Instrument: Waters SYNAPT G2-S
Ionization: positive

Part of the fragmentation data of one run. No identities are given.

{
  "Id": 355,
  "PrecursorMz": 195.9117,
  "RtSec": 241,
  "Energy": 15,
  "peaks": {"76.9482": 695, "85.9813": 713, "87.9446": 803, "99.8548": 630, "106.9427": 760, "113.9652": 739, "121.8915": 890, "125.9135": 695, "153.9122": 652, "156.9790": 652, "159.9594": 999, "163.1422": 847, "176.8986": 739, "191.9707": 673}
}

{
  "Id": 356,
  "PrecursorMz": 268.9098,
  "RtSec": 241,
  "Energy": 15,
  "peaks": {"68.9833": 500, "78.9842": 577, "113.9907": 615, "130.9123": 788, "133.9021": 480, "139.8637": 500, "147.9124": 999, "150.9059": 423, "157.8921": 634, "183.9409": 556, "185.2265": 653, "196.8829": 461, "229.8916": 461, "250.8298": 615}
}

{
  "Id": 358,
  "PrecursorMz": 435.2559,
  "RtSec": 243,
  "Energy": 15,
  "peaks": {"206.8685": 33, "225.1003": 41, "244.7977": 47, "248.8292": 37, "249.8376": 30, "285.8228": 29, "319.1664": 41, "324.3163": 33, "327.1670": 33, "335.7838": 33, "356.7670": 30, "376.3079": 32, "392.0212": 32, "435.2544": 999}
}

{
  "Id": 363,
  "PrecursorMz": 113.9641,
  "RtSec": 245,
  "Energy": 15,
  "peaks": {"58.6208": 999}
}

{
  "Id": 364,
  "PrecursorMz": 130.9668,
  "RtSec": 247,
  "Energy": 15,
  "peaks": {"62.4184": 549, "83.6675": 599, "103.0539": 999}
}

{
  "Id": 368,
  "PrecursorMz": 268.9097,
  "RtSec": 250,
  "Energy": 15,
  "peaks": {"66.0325": 473, "97.0272": 701, "140.9100": 508, "149.9055": 719, "150.9140": 999, "157.8921": 614, "181.0312": 561, "181.0445": 491, "182.1047": 894, "186.0227": 754, "190.8739": 491, "210.8813": 543, "234.9895": 508, "251.9147": 806}
}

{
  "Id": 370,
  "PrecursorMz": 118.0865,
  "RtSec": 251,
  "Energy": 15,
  "peaks": {"65.9142": 999, "118.0850": 630}
}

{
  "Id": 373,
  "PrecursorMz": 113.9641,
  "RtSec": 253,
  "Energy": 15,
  "peaks": {"56.0377": 633, "69.8834": 999, "72.0035": 466, "76.0399": 500, "88.9336": 799, "89.0449": 466, "95.9989": 599, "102.9491": 686, "111.8622": 766}
}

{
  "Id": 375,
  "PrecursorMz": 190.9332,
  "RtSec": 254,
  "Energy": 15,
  "peaks": {"83.9547": 354, "107.0476": 999, "107.0536": 353, "111.9680": 283, "130.9524": 868, "132.9066": 402, "134.0137": 532, "139.9545": 425, "150.9660": 266, "152.9026": 354, "168.9265": 337, "173.0301": 443}
}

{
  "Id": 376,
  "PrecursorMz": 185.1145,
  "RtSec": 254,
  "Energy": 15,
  "peaks": {"96.9588": 535, "100.9590": 535, "102.0573": 571, "132.9043": 820, "150.9150": 999, "152.0519": 535, "169.0712": 714}
}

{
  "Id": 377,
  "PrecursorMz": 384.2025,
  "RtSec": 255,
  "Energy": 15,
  "peaks": {"137.0230": 738, "191.9065": 353, "211.8143": 353, "220.8851": 692, "250.7145": 323, "259.8080": 384, "264.7952": 415, "270.7947": 338, "295.8496": 492, "304.8705": 353, "314.8006": 400, "338.3329": 384, "363.6523": 707, "384.1995": 999}
}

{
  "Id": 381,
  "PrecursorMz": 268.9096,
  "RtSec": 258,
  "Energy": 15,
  "peaks": {"103.0544": 603, "132.9064": 437, "155.9774": 708, "156.8882": 853, "158.0990": 603, "159.9273": 958, "192.8669": 853, "199.0845": 999, "210.8703": 479, "210.8806": 416, "220.9827": 541, "229.2457": 603, "245.8085": 416, "251.8320": 749}
}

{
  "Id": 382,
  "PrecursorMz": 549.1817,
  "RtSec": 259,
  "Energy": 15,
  "peaks": {"165.1988": 39, "271.1165": 22, "276.8758": 25, "347.3392": 23, "370.2368": 36, "383.3117": 26, "407.2391": 22, "476.7243": 25, "477.2315": 88, "479.9795": 25, "484.2336": 30, "513.1992": 38, "513.2087": 106, "549.1813": 999}
}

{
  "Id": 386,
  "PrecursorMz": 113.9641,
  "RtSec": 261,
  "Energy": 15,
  "peaks": {"50.0797": 999, "87.5876": 485}
}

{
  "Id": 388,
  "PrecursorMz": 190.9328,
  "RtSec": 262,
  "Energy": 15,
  "peaks": {"56.9647": 419, "72.9365": 226, "110.9775": 999, "122.9647": 226, "132.9065": 708, "133.9062": 303, "135.0462": 532, "148.9324": 258, "174.1568": 306, "176.8942": 258}
}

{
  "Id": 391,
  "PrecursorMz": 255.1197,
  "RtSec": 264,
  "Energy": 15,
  "peaks": {"119.9431": 606, "140.9190": 785, "149.0885": 640, "151.0080": 606, "171.8519": 678, "172.8612": 642, "174.8604": 714, "179.2199": 678, "196.9195": 999, "204.1804": 624, "241.7803": 963, "244.0379": 749, "252.8753": 839, "255.1235": 714}
}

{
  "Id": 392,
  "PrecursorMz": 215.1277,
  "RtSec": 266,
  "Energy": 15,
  "peaks": {"72.9376": 379, "76.9645": 517, "133.0654": 413, "136.9352": 413, "137.0900": 241, "142.9277": 361, "158.0935": 999, "173.9490": 810}
}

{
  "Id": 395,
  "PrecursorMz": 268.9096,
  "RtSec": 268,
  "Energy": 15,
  "peaks": {"110.9746": 77, "119.0170": 189, "132.9972": 85, "135.0102": 95, "153.0229": 999, "161.0257": 157, "163.0443": 96, "165.0218": 142, "173.0281": 153, "179.0403": 104, "181.0560": 101, "191.0379": 278, "209.0479": 811, "227.0621": 188}
}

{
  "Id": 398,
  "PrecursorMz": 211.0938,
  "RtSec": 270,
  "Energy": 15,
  "peaks": {"96.9625": 999, "100.9300": 333, "116.9487": 659, "122.9756": 490, "130.0635": 603, "134.8994": 432, "139.0069": 716, "150.9097": 358, "152.9106": 377, "157.8710": 339, "167.0286": 471, "171.9842": 434, "172.0680": 829, "200.9887": 603}
}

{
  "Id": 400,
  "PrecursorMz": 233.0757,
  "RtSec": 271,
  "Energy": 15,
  "peaks": {"55.9347": 69, "119.1112": 71, "132.9056": 999, "133.9059": 201, "133.9123": 211, "134.8955": 69, "149.9057": 225, "150.9161": 367, "151.9118": 137, "151.9188": 76, "167.9173": 193, "175.9174": 79, "193.9132": 69, "220.8237": 79}
}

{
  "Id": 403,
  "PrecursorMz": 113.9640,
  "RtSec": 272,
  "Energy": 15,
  "peaks": {"59.0850": 656, "62.9236": 468, "72.0103": 999, "72.0963": 735, "76.0101": 593, "92.8725": 999, "96.0831": 812}
}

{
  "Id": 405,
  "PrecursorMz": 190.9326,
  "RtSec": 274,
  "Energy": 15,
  "peaks": {"74.9521": 223, "85.9508": 382, "132.9028": 999, "135.0456": 648, "150.9153": 366, "151.0053": 414, "168.9269": 461, "188.9364": 557}
}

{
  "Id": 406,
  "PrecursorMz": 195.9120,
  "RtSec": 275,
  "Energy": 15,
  "peaks": {"96.9610": 920, "102.0397": 516, "113.9607": 999, "114.9505": 552, "117.9343": 500, "117.9814": 442, "122.9526": 368, "140.0629": 421, "141.1071": 473, "156.9818": 815, "157.9698": 920, "186.8699": 920}
}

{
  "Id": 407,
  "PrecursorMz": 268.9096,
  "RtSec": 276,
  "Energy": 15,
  "peaks": {"123.0120": 999, "139.0064": 642, "143.0401": 761, "148.9230": 714, "157.9974": 785, "168.0759": 666, "173.8683": 523, "177.0904": 595, "184.9433": 571, "197.8993": 547, "198.9335": 690, "201.8375": 571, "209.9399": 476, "235.9217": 500}
}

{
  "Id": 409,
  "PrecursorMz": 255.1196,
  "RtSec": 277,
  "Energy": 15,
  "peaks": {"63.9401": 468, "118.9688": 500, "132.9039": 999, "134.9026": 647, "150.9148": 691, "152.0410": 404, "171.8566": 590, "176.8889": 436, "177.0992": 447, "179.7823": 468, "198.9310": 808, "234.2210": 999, "252.2516": 744, "255.1168": 599}
}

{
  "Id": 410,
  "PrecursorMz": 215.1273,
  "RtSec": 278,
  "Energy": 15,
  "peaks": {"59.9246": 605, "96.9584": 318, "97.9618": 288, "116.9317": 348, "117.1329": 318, "118.9197": 999, "130.9423": 272, "131.9308": 272, "136.9316": 439, "139.9309": 391, "139.9581": 363, "176.8951": 303, "200.1414": 242, "204.1146": 227}
}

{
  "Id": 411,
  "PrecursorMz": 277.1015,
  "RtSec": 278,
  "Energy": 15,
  "peaks": {"55.9332": 240, "132.9028": 999, "133.9124": 841, "149.9063": 556, "150.9142": 279, "151.9201": 309, "151.9248": 240, "156.8884": 225, "167.9143": 272, "183.1209": 293, "201.0453": 346, "202.0531": 346, "202.8302": 285, "206.8622": 225}
}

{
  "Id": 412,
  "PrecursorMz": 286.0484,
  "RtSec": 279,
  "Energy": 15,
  "peaks": {"132.9085": 289, "148.9140": 123, "149.9062": 144, "152.9042": 242, "169.8685": 106, "172.8625": 89, "192.8708": 191, "193.1166": 89, "209.8729": 999, "210.8723": 408, "227.8831": 344, "245.8948": 187, "247.8867": 98, "250.8966": 204}
}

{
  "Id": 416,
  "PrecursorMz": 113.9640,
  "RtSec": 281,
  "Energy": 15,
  "peaks": {"53.0028": 999, "68.0156": 572, "112.2732": 465}
}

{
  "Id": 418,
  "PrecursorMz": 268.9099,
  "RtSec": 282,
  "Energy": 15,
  "peaks": {"97.0130": 598, "120.9555": 546, "130.0626": 999, "149.9097": 455, "156.8914": 948, "167.9865": 416, "171.9341": 296, "181.9543": 364, "185.8665": 546, "189.8559": 377, "198.9346": 429, "209.8736": 371, "243.8067": 338, "265.8275": 416}
}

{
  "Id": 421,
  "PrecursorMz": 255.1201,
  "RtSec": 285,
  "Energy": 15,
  "peaks": {"81.8775": 273, "81.9719": 282, "114.9169": 311, "120.1388": 443, "132.9024": 377, "133.9124": 292, "149.0031": 291, "149.9054": 790, "151.9214": 620, "152.9144": 999, "155.8618": 405, "158.1320": 283, "180.8864": 320, "235.2681": 405}
}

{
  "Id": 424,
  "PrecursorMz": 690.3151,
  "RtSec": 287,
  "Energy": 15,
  "peaks": {"130.0622": 577, "173.0650": 577, "263.1050": 666, "306.3055": 977, "330.6674": 866, "352.7997": 999, "357.1549": 755, "364.9078": 755, "434.7510": 577, "471.5238": 777, "543.6980": 710, "546.6631": 599, "570.5778": 644, "672.3318": 666}
}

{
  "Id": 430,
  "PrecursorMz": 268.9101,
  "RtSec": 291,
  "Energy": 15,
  "peaks": {"90.9054": 999, "95.0868": 642, "97.9703": 738, "134.8917": 904, "137.0614": 666, "138.9655": 547, "148.9247": 642, "151.0759": 666, "164.9309": 738, "203.8275": 666, "208.8849": 547, "212.8682": 619, "225.7975": 571, "243.8559": 690}
}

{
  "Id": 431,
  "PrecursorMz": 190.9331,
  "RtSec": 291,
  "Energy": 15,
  "peaks": {"91.0544": 912, "107.0487": 869, "113.9541": 478, "117.0187": 695, "120.0798": 847, "123.9708": 999, "135.0443": 166, "135.0491": 787, "150.9140": 427}
}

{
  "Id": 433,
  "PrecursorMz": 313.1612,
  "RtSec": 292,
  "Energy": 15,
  "peaks": {"77.8950": 247, "78.0272": 148, "112.9010": 152, "144.0082": 152, "144.1399": 197, "144.9704": 160, "183.0587": 222, "202.1024": 144, "209.7594": 152, "209.8703": 201, "210.0955": 197, "239.2397": 152, "270.7677": 169, "313.1594": 999}
}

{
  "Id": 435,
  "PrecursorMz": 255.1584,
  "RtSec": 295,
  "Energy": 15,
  "peaks": {"89.0384": 999, "116.9533": 749, "128.8716": 500, "132.9070": 708, "133.9113": 458, "147.9601": 812, "171.0698": 541, "171.8547": 603, "172.8674": 583, "180.9216": 687, "183.8815": 479, "195.0320": 562, "197.8377": 583, "216.9496": 562}
}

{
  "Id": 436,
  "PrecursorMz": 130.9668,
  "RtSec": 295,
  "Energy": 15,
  "peaks": {"71.9326": 392, "90.9492": 268, "98.9604": 285, "99.0250": 392, "117.0598": 405, "128.0603": 999}
}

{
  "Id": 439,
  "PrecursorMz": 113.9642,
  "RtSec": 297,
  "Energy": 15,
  "peaks": {"70.9890": 599, "75.0697": 999, "85.9421": 924, "86.9148": 674, "105.8906": 774}
}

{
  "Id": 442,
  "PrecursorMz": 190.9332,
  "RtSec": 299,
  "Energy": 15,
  "peaks": {"107.0496": 487, "123.0650": 384, "130.0771": 999, "165.0652": 384, "168.9231": 435}
}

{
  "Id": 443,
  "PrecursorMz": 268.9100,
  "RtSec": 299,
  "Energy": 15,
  "peaks": {"83.0480": 286, "84.9569": 407, "91.0522": 732, "93.0707": 533, "151.9064": 642, "155.8644": 410, "166.9362": 999, "168.9321": 875, "172.8669": 356, "172.9779": 357, "182.9364": 375, "191.8232": 536, "230.8374": 839, "264.8022": 375}
}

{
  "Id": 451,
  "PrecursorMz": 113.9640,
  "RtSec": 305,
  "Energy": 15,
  "peaks": {"57.9907": 999, "60.0652": 372, "65.0367": 487, "70.9660": 461, "73.0510": 410, "98.0742": 794, "100.9092": 359}
}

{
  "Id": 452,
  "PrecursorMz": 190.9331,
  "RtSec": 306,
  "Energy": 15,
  "peaks": {"96.9639": 118, "98.9406": 143, "103.9226": 260, "107.0494": 999, "111.9697": 134, "130.0600": 160, "132.9078": 227, "133.9088": 284, "135.0435": 487, "146.0973": 160, "150.9181": 118, "175.0656": 143}
}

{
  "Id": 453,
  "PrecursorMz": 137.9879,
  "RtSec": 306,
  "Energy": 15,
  "peaks": {"96.9597": 999}
}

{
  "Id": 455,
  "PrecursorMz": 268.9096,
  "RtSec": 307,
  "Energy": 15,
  "peaks": {"120.8834": 359, "130.9111": 640, "132.9024": 328, "148.9256": 999, "155.8583": 482, "167.8766": 874, "167.9154": 406, "167.9229": 343, "168.0673": 531, "187.8414": 671, "193.8773": 734, "204.2601": 968, "210.9290": 406, "253.0920": 343}
}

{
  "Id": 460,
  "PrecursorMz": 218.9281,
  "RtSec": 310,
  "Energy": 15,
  "peaks": {"104.9443": 729, "126.0447": 967, "130.9245": 491, "132.9041": 380, "136.0569": 333, "136.9200": 698, "136.9318": 999, "142.0642": 409, "150.9138": 365, "151.0430": 571, "156.0809": 349, "178.8944": 333, "194.0592": 412, "217.0884": 380}
}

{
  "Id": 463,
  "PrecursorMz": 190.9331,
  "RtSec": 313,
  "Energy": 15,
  "peaks": {"57.0755": 745, "57.9349": 473, "79.0540": 428, "107.0513": 365, "113.0735": 682, "113.1000": 872, "121.9070": 539, "131.9610": 329, "132.9048": 999, "135.0394": 602, "154.0649": 412, "170.7984": 650, "175.9180": 442, "175.9224": 915}
}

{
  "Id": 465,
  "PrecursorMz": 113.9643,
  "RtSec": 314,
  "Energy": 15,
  "peaks": {"89.9266": 999}
}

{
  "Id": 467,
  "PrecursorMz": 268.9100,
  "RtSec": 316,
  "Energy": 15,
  "peaks": {"84.9601": 354, "149.9303": 603, "151.0106": 327, "155.8946": 412, "160.8834": 395, "185.8702": 354, "189.9956": 624, "195.8623": 999, "209.8320": 354, "211.8777": 375, "224.9168": 458, "228.8856": 395, "245.2163": 666, "253.0844": 395}
}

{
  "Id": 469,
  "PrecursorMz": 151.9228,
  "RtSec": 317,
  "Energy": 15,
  "peaks": {"52.0832": 420, "52.9129": 360, "72.9394": 380, "89.8914": 412, "92.0447": 355, "97.0101": 719, "99.8746": 839, "109.0102": 420, "109.9227": 999, "116.9635": 400, "119.0371": 939, "119.0837": 400, "129.9302": 619, "142.1422": 679}
}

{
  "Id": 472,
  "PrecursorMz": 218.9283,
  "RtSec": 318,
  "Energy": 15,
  "peaks": {"98.9746": 373, "111.8943": 283, "116.8981": 283, "117.9325": 224, "118.9210": 999, "130.8870": 224, "133.9114": 343, "136.9222": 537, "136.9332": 403, "142.0668": 296, "143.0699": 253, "150.9168": 262, "151.9263": 358, "198.0321": 403}
}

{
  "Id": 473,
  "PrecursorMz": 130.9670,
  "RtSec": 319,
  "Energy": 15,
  "peaks": {"115.9632": 999}
}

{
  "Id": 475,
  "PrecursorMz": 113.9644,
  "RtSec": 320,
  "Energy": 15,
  "peaks": {"57.9449": 511, "60.9628": 789, "75.9593": 368, "76.9885": 421, "77.9476": 394, "83.0746": 815, "89.8852": 469, "94.9432": 394, "110.8878": 999}
}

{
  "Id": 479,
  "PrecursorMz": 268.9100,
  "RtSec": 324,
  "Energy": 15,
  "peaks": {"118.0670": 568, "138.9871": 431, "150.9189": 590, "155.8643": 740, "157.8876": 726, "180.9213": 999, "193.8675": 522, "209.8773": 477, "210.8802": 999, "213.9987": 545, "218.8925": 885, "223.8772": 726, "228.8879": 454, "249.8303": 613}
}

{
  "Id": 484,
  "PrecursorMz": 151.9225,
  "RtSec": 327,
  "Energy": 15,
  "peaks": {"54.1127": 403, "72.9380": 319, "111.9675": 235, "113.9642": 999}
}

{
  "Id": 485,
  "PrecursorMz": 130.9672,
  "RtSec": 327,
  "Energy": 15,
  "peaks": {"84.9449": 480, "90.0426": 999}
}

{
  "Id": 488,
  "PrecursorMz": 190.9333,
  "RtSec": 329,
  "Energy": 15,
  "peaks": {"80.0482": 860, "107.0502": 999, "120.0818": 694, "120.9532": 543, "132.9023": 670, "132.9063": 496, "135.0396": 601, "135.0440": 847}
}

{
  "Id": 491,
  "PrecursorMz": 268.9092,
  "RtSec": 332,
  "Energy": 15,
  "peaks": {"132.9032": 369, "141.9022": 565, "150.9132": 825, "155.1544": 630, "155.8616": 673, "158.8973": 413, "166.9286": 999, "171.8540": 478, "185.2356": 456, "196.8521": 391, "216.9363": 565, "226.0969": 413, "251.9111": 500, "261.8163": 456}
}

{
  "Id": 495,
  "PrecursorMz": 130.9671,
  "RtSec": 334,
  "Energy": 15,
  "peaks": {"73.6857": 767, "88.0059": 372, "105.8611": 767, "115.9632": 999}
}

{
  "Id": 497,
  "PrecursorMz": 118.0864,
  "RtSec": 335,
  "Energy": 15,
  "peaks": {"104.0608": 978, "111.1958": 608, "118.0860": 999}
}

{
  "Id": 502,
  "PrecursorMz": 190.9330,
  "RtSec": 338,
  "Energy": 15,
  "peaks": {"107.0488": 999, "112.9583": 674, "132.0815": 225, "132.9037": 237, "135.0427": 837, "136.0462": 375, "148.9005": 175}
}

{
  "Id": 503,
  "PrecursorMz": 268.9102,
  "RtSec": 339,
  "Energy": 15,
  "peaks": {"135.0470": 503, "148.9221": 679, "148.9362": 503, "160.0742": 525, "171.8636": 679, "174.1277": 547, "182.9374": 569, "184.9431": 700, "199.9274": 569, "204.8300": 503, "210.8775": 577, "210.8823": 999, "211.8835": 532, "243.8089": 963}
}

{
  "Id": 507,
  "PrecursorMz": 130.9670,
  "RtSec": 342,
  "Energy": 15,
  "peaks": {"73.6036": 890, "78.6736": 752, "91.0293": 999}
}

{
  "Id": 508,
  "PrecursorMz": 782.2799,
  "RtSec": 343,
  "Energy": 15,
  "peaks": {"153.0615": 604, "276.2872": 655, "284.1200": 704, "417.1327": 753, "476.5813": 590, "575.2690": 590, "629.6190": 884, "635.3602": 770, "641.0315": 655, "653.6891": 688, "716.6703": 835, "767.1622": 999, "775.9039": 622, "782.2709": 786}
}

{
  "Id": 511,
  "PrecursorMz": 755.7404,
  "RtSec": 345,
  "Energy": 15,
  "peaks": {"89.0418": 206, "201.8026": 326, "211.1041": 531, "372.8155": 212, "674.0134": 160, "674.6956": 188, "696.0195": 179, "699.0369": 999, "699.3709": 645, "699.7010": 421, "699.7219": 181, "722.7242": 182, "723.0464": 190, "751.4483": 162}
}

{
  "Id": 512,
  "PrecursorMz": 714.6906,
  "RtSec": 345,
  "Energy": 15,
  "peaks": {"86.0959": 487, "110.9193": 537, "120.0811": 612, "360.6538": 587, "426.2066": 587, "558.7673": 500, "611.2790": 999, "654.8295": 712, "666.3533": 812, "672.9083": 575, "683.8857": 924, "696.0076": 674, "703.5548": 500, "710.4526": 637}
}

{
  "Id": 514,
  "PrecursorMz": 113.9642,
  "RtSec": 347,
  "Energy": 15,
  "peaks": {"100.7227": 999}
}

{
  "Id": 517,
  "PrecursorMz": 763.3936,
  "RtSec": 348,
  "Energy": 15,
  "peaks": {"98.0135": 659, "130.9411": 840, "158.9068": 636, "266.1451": 602, "329.1134": 647, "342.7633": 602, "367.1887": 999, "398.0638": 760, "510.7531": 659, "594.5004": 988, "659.3495": 999, "660.6978": 659, "758.8855": 760, "759.1340": 613}
}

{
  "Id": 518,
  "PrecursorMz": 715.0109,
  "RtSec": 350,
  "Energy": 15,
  "peaks": {"138.0680": 485, "258.1454": 485, "258.7944": 712, "369.1915": 445, "513.7303": 495, "580.6526": 554, "585.9451": 673, "587.7844": 643, "605.2844": 732, "635.0882": 999, "635.5776": 514, "652.2892": 445, "675.3474": 603, "688.3352": 475}
}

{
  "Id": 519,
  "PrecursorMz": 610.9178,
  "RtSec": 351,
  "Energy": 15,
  "peaks": {"140.0795": 660, "166.1011": 694, "276.1649": 660, "337.1545": 474, "345.0500": 474, "349.2091": 440, "357.9593": 677, "368.1744": 491, "460.3896": 406, "467.2426": 440, "531.3179": 457, "551.6105": 999, "555.2710": 508, "564.3669": 389}
}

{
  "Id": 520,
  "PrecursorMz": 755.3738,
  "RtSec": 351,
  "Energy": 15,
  "peaks": {"84.0423": 848, "115.0511": 754, "199.1076": 811, "224.1032": 641, "284.0620": 641, "380.0352": 641, "453.0470": 679, "459.2229": 999, "654.3649": 867, "660.8273": 659, "695.6634": 811, "727.0287": 735, "730.8932": 641, "736.0467": 659}
}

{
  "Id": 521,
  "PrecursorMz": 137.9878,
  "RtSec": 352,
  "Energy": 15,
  "peaks": {"98.9821": 999}
}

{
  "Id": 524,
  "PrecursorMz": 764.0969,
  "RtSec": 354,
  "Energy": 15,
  "peaks": {"84.0790": 488, "167.8990": 900, "483.3558": 496, "672.0060": 480, "673.4036": 732, "677.3510": 496, "701.9736": 747, "704.3080": 625, "708.3113": 709, "731.3137": 633, "734.3582": 999, "738.7802": 572, "753.8389": 625, "757.0255": 557}
}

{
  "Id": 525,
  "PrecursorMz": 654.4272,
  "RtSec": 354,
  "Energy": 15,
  "peaks": {"84.0818": 824, "159.0911": 711, "355.1887": 793, "399.2198": 649, "504.7998": 803, "512.0231": 731, "544.8610": 999, "559.9995": 741, "590.4749": 649, "607.3199": 525, "613.5908": 577, "614.1183": 608, "618.0746": 577, "629.5637": 525}
}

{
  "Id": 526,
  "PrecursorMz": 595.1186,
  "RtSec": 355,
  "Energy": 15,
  "peaks": {"86.0958": 999, "129.1040": 584, "136.0769": 521, "167.0886": 451, "173.1185": 489, "381.2025": 521, "403.9542": 638, "415.8034": 542, "511.7986": 446, "546.0237": 935, "550.3247": 957, "556.2838": 659, "556.6041": 468, "559.6002": 500}
}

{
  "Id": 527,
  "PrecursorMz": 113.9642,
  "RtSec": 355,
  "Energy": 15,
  "peaks": {"69.0248": 999, "107.3745": 789}
}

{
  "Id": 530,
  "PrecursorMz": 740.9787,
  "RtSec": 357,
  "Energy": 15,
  "peaks": {"110.0706": 519, "120.0802": 999, "130.0872": 707, "144.1270": 501, "232.1402": 796, "460.2535": 440, "634.8235": 496, "709.0489": 885, "718.5139": 473, "720.1900": 540, "722.8057": 479, "736.7303": 585, "737.5193": 635, "738.8613": 540}
}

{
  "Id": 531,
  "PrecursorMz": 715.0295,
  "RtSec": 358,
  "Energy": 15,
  "peaks": {"110.0705": 612, "177.0753": 518, "395.3393": 502, "630.3151": 455, "682.8872": 455, "687.8504": 476, "696.6912": 712, "707.3295": 461, "708.9327": 497, "709.2161": 649, "710.8774": 586, "711.5359": 461, "712.5131": 712, "715.0247": 999}
}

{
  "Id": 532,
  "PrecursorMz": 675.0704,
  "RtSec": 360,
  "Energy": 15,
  "peaks": {"113.0690": 688, "129.1061": 389, "130.0659": 355, "150.0643": 411, "240.1298": 455, "282.1520": 366, "298.1126": 477, "423.2135": 688, "461.2622": 477, "471.6845": 422, "565.3693": 377, "622.2982": 455, "625.5996": 366, "632.7336": 999}
}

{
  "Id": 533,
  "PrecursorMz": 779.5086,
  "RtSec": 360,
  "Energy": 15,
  "peaks": {"84.0801": 632, "195.0895": 494, "321.7196": 494, "394.2097": 574, "584.3176": 551, "600.2741": 551, "614.6992": 586, "617.5547": 700, "641.7420": 643, "642.0122": 551, "698.4279": 551, "721.8803": 746, "737.3710": 505, "739.3431": 999}
}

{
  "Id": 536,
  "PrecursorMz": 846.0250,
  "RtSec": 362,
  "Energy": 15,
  "peaks": {"637.4927": 180, "687.8389": 121, "689.8052": 157, "773.9057": 99, "802.9028": 104, "805.6540": 117, "829.1855": 145, "832.0798": 122, "832.3542": 114, "835.3280": 205, "842.2174": 157, "842.5861": 127, "843.0313": 200, "846.0232": 999}
}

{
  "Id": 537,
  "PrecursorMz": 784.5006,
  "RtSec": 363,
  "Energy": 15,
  "peaks": {"86.0954": 552, "120.0820": 736, "508.2566": 631, "523.2593": 684, "691.8366": 911, "716.7334": 999, "719.5845": 824, "752.2163": 745, "756.2923": 999, "760.5316": 605, "769.3908": 684, "772.2064": 736, "779.5296": 798, "779.9907": 684}
}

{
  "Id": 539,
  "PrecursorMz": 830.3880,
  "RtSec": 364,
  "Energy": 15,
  "peaks": {"129.1025": 383, "583.7487": 280, "682.0374": 356, "694.3497": 533, "762.6763": 484, "790.2593": 586, "790.7594": 427, "792.7632": 298, "793.2661": 999, "795.0345": 324, "805.1351": 369, "818.9265": 298, "822.3867": 373, "822.6111": 631}
}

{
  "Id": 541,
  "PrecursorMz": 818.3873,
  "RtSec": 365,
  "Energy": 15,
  "peaks": {"55.0020": 439, "136.0767": 521, "223.2219": 583, "463.2325": 485, "645.3384": 604, "674.6684": 656, "720.5507": 506, "782.6068": 950, "793.2871": 542, "804.8911": 480, "808.6219": 630, "812.2850": 439, "813.0131": 465, "813.4191": 999}
}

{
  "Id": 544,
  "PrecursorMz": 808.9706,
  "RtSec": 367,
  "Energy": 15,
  "peaks": {"120.0815": 687, "670.6580": 560, "683.3723": 662, "718.3182": 522, "729.3864": 509, "751.4312": 516, "757.6590": 802, "777.1760": 872, "777.3343": 522, "790.5459": 745, "794.3787": 987, "800.7585": 999, "801.6688": 872, "806.0262": 995}
}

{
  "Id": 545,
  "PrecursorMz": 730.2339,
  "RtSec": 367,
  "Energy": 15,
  "peaks": {"86.0983": 836, "276.7102": 459, "355.7540": 533, "576.6811": 725, "597.4116": 555, "615.2997": 999, "640.3278": 607, "673.8340": 533, "703.3669": 422, "703.8665": 429, "716.9872": 880, "717.4127": 511, "727.8883": 466, "728.3777": 688}
}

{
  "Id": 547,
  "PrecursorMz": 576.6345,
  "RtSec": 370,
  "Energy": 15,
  "peaks": {"54.0739": 578, "58.0010": 559, "79.8937": 664, "84.0801": 770, "84.9437": 999, "86.0972": 504, "110.0683": 568, "120.0802": 740, "129.1038": 752, "131.0839": 504, "425.4536": 578, "501.4987": 578, "568.2906": 623, "574.8764": 518}
}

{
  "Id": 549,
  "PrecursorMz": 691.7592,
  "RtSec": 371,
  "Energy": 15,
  "peaks": {"110.0718": 354, "136.0759": 448, "141.1024": 283, "260.1144": 325, "358.6559": 292, "541.9213": 314, "632.9347": 337, "648.8632": 371, "652.7443": 391, "654.3548": 333, "683.5475": 295, "688.3479": 605, "688.8778": 287, "691.7573": 999}
}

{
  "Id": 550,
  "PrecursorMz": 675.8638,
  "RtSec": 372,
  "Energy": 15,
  "peaks": {"84.0420": 430, "84.0804": 909, "87.0563": 437, "110.0709": 518, "129.1043": 430, "344.1457": 444, "370.1521": 472, "457.0099": 458, "528.3816": 756, "550.9635": 527, "571.3156": 902, "602.6646": 999, "629.8458": 430, "656.1828": 486}
}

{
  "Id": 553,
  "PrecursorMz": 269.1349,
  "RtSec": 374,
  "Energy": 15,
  "peaks": {"51.0322": 753, "53.0002": 622, "57.9004": 732, "57.9607": 686, "73.9530": 584, "74.0068": 619, "74.8859": 658, "80.0403": 604, "83.9056": 999, "105.0162": 843, "107.0584": 915, "144.1551": 596, "146.9857": 740, "241.2792": 711}
}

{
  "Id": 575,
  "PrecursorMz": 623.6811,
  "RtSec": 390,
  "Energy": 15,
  "peaks": {"86.0978": 759, "110.0705": 683, "120.0811": 822, "206.1298": 696, "285.1960": 582, "289.1489": 721, "314.1303": 708, "369.2020": 683, "383.1887": 658, "498.7824": 557, "547.2872": 678, "574.7988": 557, "581.0746": 999, "585.2983": 619}
}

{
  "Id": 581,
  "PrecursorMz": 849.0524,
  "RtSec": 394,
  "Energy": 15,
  "peaks": {"84.0808": 758, "86.0966": 633, "110.0721": 755, "120.0816": 826, "129.1030": 994, "157.8578": 732, "308.7351": 531, "813.4011": 999, "825.0132": 899, "827.2924": 598, "832.7535": 544, "836.9319": 491, "846.7756": 640, "847.4267": 655}
}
